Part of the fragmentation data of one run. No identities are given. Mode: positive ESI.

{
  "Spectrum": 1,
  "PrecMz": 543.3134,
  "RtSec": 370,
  "data": [[105.069, 100], [106.071, 12], [117.091, 8], [147.083, 7], [177.111, 19], [225.127, 15], [262.118, 8], [298.174, 10], [337.090, 9], [369.168, 9], [372.195, 11], [394.257, 9], [482.797, 16], [483.294, 13], [485.271, 16], [485.776, 13], [510.022, 8], [534.824, 24], [535.326, 20], [536.330, 15], [537.299, 17], [540.742, 9]]
}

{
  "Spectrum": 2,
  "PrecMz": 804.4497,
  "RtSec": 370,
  "data": [[105.070, 98], [106.071, 75], [107.054, 41], [117.065, 38], [119.048, 39], [147.080, 72], [149.093, 39], [155.063, 39], [177.110, 59], [210.173, 39], [225.121, 87], [309.185, 100], [337.105, 41], [353.223, 43], [526.291, 39], [557.256, 41], [567.378, 39], [589.695, 44], [604.766, 41], [787.464, 52], [801.493, 44], [802.493, 57]]
}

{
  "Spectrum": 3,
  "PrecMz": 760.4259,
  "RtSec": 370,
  "data": [[105.069, 76], [106.077, 23], [114.060, 23], [133.086, 28], [147.080, 33], [155.142, 21], [163.104, 20], [197.105, 22], [243.154, 22], [327.197, 21], [365.138, 29], [375.201, 24], [455.220, 20], [505.613, 21], [529.081, 20], [549.320, 20], [720.344, 20], [724.833, 20], [743.431, 100], [744.441, 48], [757.476, 36], [758.464, 30]]
}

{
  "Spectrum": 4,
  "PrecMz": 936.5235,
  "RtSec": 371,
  "data": [[105.067, 100], [131.091, 14], [147.077, 43], [149.099, 12], [223.111, 18], [225.124, 77], [226.127, 13], [243.117, 20], [249.124, 17], [287.147, 20], [301.165, 17], [309.184, 11], [354.188, 13], [355.210, 12], [365.136, 16], [523.298, 13], [590.081, 12], [597.134, 16], [760.415, 13], [919.539, 35], [920.529, 23], [921.533, 13]]
}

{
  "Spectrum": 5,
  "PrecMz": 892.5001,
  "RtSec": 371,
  "data": [[105.068, 100], [116.060, 14], [121.062, 15], [131.083, 33], [133.084, 22], [147.078, 39], [177.113, 16], [200.100, 13], [214.114, 15], [221.142, 14], [225.126, 83], [260.122, 12], [271.149, 13], [273.132, 14], [283.176, 12], [375.193, 14], [435.210, 13], [456.239, 12], [772.441, 13], [831.484, 13], [875.520, 38], [876.520, 34]]
}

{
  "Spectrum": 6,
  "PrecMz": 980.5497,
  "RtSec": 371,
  "data": [[94.073, 27], [105.067, 100], [106.070, 39], [119.083, 57], [129.068, 26], [131.082, 46], [133.086, 27], [147.078, 37], [155.083, 22], [177.111, 39], [225.125, 45], [226.130, 22], [298.243, 22], [329.182, 29], [331.192, 22], [339.244, 23], [421.256, 23], [493.345, 23], [639.339, 34], [665.399, 25], [963.561, 40], [964.586, 49]]
}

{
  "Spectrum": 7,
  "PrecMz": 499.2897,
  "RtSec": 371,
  "data": [[105.067, 100], [183.136, 17], [208.085, 15], [222.165, 15], [226.126, 18], [227.141, 20], [271.149, 18], [299.140, 15], [314.243, 15], [401.223, 15], [411.201, 16], [415.291, 16], [438.773, 16], [442.249, 18], [457.216, 15], [480.330, 16], [483.321, 16], [490.796, 44], [491.787, 16], [497.301, 18], [497.338, 16], [497.673, 16]]
}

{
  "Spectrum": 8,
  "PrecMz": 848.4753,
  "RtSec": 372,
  "data": [[103.052, 17], [105.068, 100], [117.091, 17], [119.083, 16], [121.063, 24], [131.077, 17], [147.076, 23], [149.095, 14], [223.106, 17], [225.125, 56], [226.131, 14], [251.141, 15], [271.149, 14], [331.178, 17], [353.210, 14], [373.209, 18], [391.198, 14], [727.406, 19], [808.012, 16], [831.489, 53], [832.486, 43], [833.486, 14]]
}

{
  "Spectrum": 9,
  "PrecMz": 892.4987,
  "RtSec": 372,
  "data": [[103.052, 21], [105.069, 100], [106.068, 13], [121.066, 14], [131.085, 22], [147.077, 23], [177.115, 18], [180.977, 14], [182.067, 14], [225.127, 89], [226.126, 23], [227.132, 18], [251.139, 31], [353.212, 14], [374.223, 21], [435.215, 16], [523.277, 17], [551.295, 21], [643.826, 15], [772.458, 16], [875.511, 46], [876.521, 18]]
}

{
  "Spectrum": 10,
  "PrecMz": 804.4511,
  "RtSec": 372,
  "data": [[103.052, 16], [105.067, 100], [106.071, 14], [133.086, 25], [147.078, 34], [177.106, 14], [199.088, 10], [225.123, 50], [226.129, 19], [357.214, 14], [366.144, 11], [373.214, 15], [375.199, 12], [447.352, 11], [459.270, 12], [489.902, 10], [611.665, 11], [683.385, 11], [684.388, 11], [699.417, 10], [787.456, 79], [788.462, 32]]
}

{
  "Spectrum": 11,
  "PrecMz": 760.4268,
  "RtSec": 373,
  "data": [[105.068, 100], [106.071, 18], [121.064, 17], [131.083, 25], [133.087, 17], [147.080, 14], [175.094, 12], [177.108, 17], [219.117, 19], [221.136, 34], [225.125, 39], [307.268, 11], [309.187, 14], [353.218, 15], [441.260, 11], [452.260, 12], [639.367, 30], [640.376, 15], [699.404, 14], [743.434, 82], [744.439, 72], [745.445, 20]]
}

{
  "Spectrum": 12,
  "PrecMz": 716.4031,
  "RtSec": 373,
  "data": [[105.068, 72], [121.063, 36], [131.083, 15], [133.084, 22], [147.079, 41], [149.091, 22], [177.113, 22], [208.019, 16], [225.122, 27], [226.130, 17], [259.113, 16], [313.177, 23], [327.169, 20], [365.131, 16], [595.344, 34], [596.357, 19], [699.408, 100], [699.467, 15], [700.417, 39], [701.423, 18], [713.439, 21], [714.456, 15]]
}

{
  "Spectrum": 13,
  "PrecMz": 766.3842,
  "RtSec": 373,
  "data": [[119.085, 42], [133.083, 36], [156.079, 47], [177.116, 36], [186.087, 39], [213.036, 33], [229.102, 38], [230.106, 67], [243.118, 53], [287.149, 36], [288.143, 39], [315.174, 38], [331.169, 75], [365.133, 47], [390.272, 38], [391.192, 34], [746.447, 47], [762.466, 73], [762.551, 100], [762.818, 34], [763.466, 81], [763.562, 67]]
}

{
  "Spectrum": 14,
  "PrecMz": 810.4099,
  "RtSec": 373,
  "data": [[123.035, 54], [131.084, 51], [142.058, 100], [156.072, 54], [157.109, 54], [177.109, 56], [185.070, 59], [199.091, 56], [200.096, 71], [214.117, 56], [228.135, 56], [249.165, 54], [287.165, 61], [375.191, 54], [391.200, 59], [479.253, 98], [544.883, 56], [572.794, 61], [615.245, 61], [639.807, 56], [688.359, 54], [807.582, 73]]
}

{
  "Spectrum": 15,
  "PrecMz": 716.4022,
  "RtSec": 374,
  "data": [[105.068, 99], [106.075, 15], [133.085, 57], [150.092, 15], [159.107, 16], [177.113, 22], [225.124, 37], [265.162, 23], [309.195, 16], [327.166, 21], [332.246, 16], [365.132, 20], [371.158, 25], [372.160, 20], [373.219, 31], [595.350, 50], [656.362, 24], [699.410, 100], [700.406, 43], [701.410, 16], [701.496, 35], [714.435, 18]]
}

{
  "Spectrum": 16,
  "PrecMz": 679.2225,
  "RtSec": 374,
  "data": [[105.032, 3], [105.070, 4], [131.061, 3], [142.058, 3], [229.105, 3], [234.149, 4], [244.240, 3], [265.162, 3], [303.228, 3], [337.102, 70], [338.106, 9], [349.189, 4], [365.049, 3], [365.133, 100], [366.135, 34], [367.137, 7], [515.234, 3], [607.429, 3], [632.031, 3], [675.498, 3], [676.508, 4], [677.364, 31]]
}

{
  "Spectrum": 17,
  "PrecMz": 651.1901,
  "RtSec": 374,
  "data": [[105.068, 10], [121.061, 5], [133.083, 10], [134.104, 6], [135.123, 6], [160.074, 5], [167.061, 5], [184.057, 5], [201.107, 5], [283.146, 5], [337.102, 100], [338.105, 26], [343.158, 5], [360.275, 5], [365.140, 7], [371.158, 8], [383.152, 6], [413.344, 6], [421.170, 6], [444.212, 5], [550.732, 6], [647.934, 6]]
}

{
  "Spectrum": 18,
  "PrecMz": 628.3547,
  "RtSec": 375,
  "data": [[103.054, 13], [105.068, 62], [133.080, 13], [177.113, 14], [207.098, 13], [221.140, 15], [225.120, 13], [265.163, 14], [287.264, 14], [303.225, 21], [304.230, 12], [309.195, 21], [311.159, 14], [337.097, 13], [403.230, 13], [459.286, 12], [507.292, 64], [508.297, 21], [611.356, 100], [612.357, 30], [613.443, 22], [614.455, 16]]
}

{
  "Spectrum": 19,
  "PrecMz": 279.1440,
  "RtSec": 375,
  "data": [[121.027, 15], [121.098, 7], [137.095, 8], [139.113, 9], [147.115, 12], [149.021, 100], [150.021, 11], [153.120, 10], [160.991, 7], [161.130, 7], [167.033, 7], [172.112, 8], [177.172, 7], [179.136, 7], [190.163, 7], [193.160, 7], [204.183, 7], [221.209, 8], [252.250, 7], [260.196, 7], [261.034, 7], [277.113, 9]]
}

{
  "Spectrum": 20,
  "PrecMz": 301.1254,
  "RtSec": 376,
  "data": [[119.080, 96], [131.084, 79], [165.124, 83], [177.090, 79], [261.188, 79], [267.194, 62], [273.117, 92], [277.163, 88], [285.278, 83], [297.069, 100]]
}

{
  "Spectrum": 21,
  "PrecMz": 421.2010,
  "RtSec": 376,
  "data": [[111.115, 7], [112.085, 7], [121.028, 9], [123.117, 11], [141.112, 14], [142.108, 7], [149.020, 14], [171.143, 7], [172.143, 7], [178.990, 9], [191.982, 8], [201.087, 7], [238.152, 10], [239.147, 9], [239.965, 8], [255.224, 8], [287.232, 8], [319.296, 8], [341.262, 100], [342.270, 28], [383.172, 8], [419.176, 14]]
}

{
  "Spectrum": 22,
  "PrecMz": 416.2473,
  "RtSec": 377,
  "data": [[109.102, 9], [121.098, 9], [141.111, 24], [149.100, 8], [151.095, 14], [155.100, 8], [163.150, 8], [165.095, 8], [169.190, 8], [187.023, 11], [221.129, 8], [293.173, 8], [295.007, 8], [319.282, 100], [320.286, 13], [336.320, 8], [347.170, 8], [358.677, 9], [384.711, 8], [398.707, 10], [404.140, 8], [413.183, 8]]
}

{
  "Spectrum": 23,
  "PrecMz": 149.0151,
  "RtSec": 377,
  "data": [[93.033, 14], [105.031, 47], [106.034, 12], [121.027, 100], [122.030, 22], [137.060, 15], [147.121, 14]]
}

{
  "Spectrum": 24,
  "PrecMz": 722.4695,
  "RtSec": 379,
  "data": [[108.054, 49], [111.077, 45], [121.065, 45], [123.090, 63], [133.081, 45], [243.077, 53], [245.990, 51], [247.200, 100], [291.242, 63], [315.679, 45], [321.188, 51], [365.137, 43], [379.213, 45], [383.094, 43], [391.209, 65], [423.319, 47], [469.287, 53], [601.309, 47], [679.235, 75], [719.793, 47], [719.914, 61], [720.335, 49]]
}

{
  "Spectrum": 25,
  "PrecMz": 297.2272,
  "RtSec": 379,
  "data": [[95.083, 16], [109.099, 17], [111.115, 6], [123.114, 20], [127.109, 19], [135.118, 9], [137.130, 17], [153.127, 7], [155.141, 6], [169.120, 100], [170.123, 11], [173.128, 12], [177.091, 8], [209.151, 8], [239.233, 8], [244.213, 8], [251.231, 10], [257.246, 7], [261.215, 10], [277.213, 10], [279.228, 62], [280.230, 15]]
}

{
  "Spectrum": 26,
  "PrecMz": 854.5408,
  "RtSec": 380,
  "data": [[106.072, 54], [121.059, 57], [133.086, 54], [137.132, 73], [160.114, 65], [163.106, 57], [199.088, 62], [211.131, 57], [221.126, 54], [247.199, 97], [248.212, 86], [257.126, 54], [291.219, 68], [341.194, 59], [383.218, 57], [398.258, 54], [485.323, 57], [515.243, 65], [773.416, 100], [800.395, 57], [818.450, 59], [838.568, 81]]
}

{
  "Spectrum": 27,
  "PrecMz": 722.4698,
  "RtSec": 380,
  "data": [[108.089, 21], [111.077, 21], [113.094, 23], [189.119, 24], [191.082, 22], [291.230, 51], [337.100, 31], [365.138, 28], [370.861, 22], [379.145, 37], [379.270, 22], [419.018, 24], [498.916, 22], [516.742, 23], [557.692, 22], [565.329, 22], [610.406, 25], [680.264, 31], [705.474, 100], [706.479, 37], [720.348, 31], [720.412, 24]]
}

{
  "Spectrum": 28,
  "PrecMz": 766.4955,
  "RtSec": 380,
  "data": [[119.050, 28], [121.063, 49], [133.082, 28], [141.069, 29], [145.102, 36], [147.032, 30], [161.114, 26], [163.071, 26], [191.107, 30], [271.142, 26], [300.224, 28], [353.227, 29], [435.227, 30], [442.763, 29], [510.142, 30], [591.327, 33], [642.268, 28], [699.398, 36], [749.505, 100], [751.520, 40], [764.378, 28], [764.416, 37]]
}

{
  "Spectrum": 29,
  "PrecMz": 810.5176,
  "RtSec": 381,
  "data": [[149.056, 30], [160.996, 37], [203.139, 30], [247.203, 40], [251.070, 29], [265.165, 34], [291.232, 66], [295.150, 30], [335.264, 33], [376.245, 29], [481.215, 57], [482.225, 37], [484.290, 30], [487.228, 50], [488.226, 37], [696.751, 29], [729.392, 37], [744.349, 29], [793.529, 100], [794.538, 65], [795.541, 35], [808.424, 39]]
}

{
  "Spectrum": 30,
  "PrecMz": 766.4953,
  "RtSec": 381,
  "data": [[105.072, 36], [116.916, 30], [118.076, 32], [135.075, 38], [175.111, 54], [190.171, 34], [214.112, 49], [221.138, 46], [247.202, 72], [291.227, 41], [385.296, 45], [398.250, 32], [435.226, 33], [444.392, 39], [558.223, 32], [598.820, 34], [685.399, 41], [720.887, 34], [737.266, 41], [749.502, 93], [750.507, 100], [751.526, 38]]
}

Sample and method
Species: Homo sapiens
MS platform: maXis
Study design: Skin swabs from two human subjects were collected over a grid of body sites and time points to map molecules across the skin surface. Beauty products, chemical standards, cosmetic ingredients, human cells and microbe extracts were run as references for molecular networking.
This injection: material: skin swab
Study: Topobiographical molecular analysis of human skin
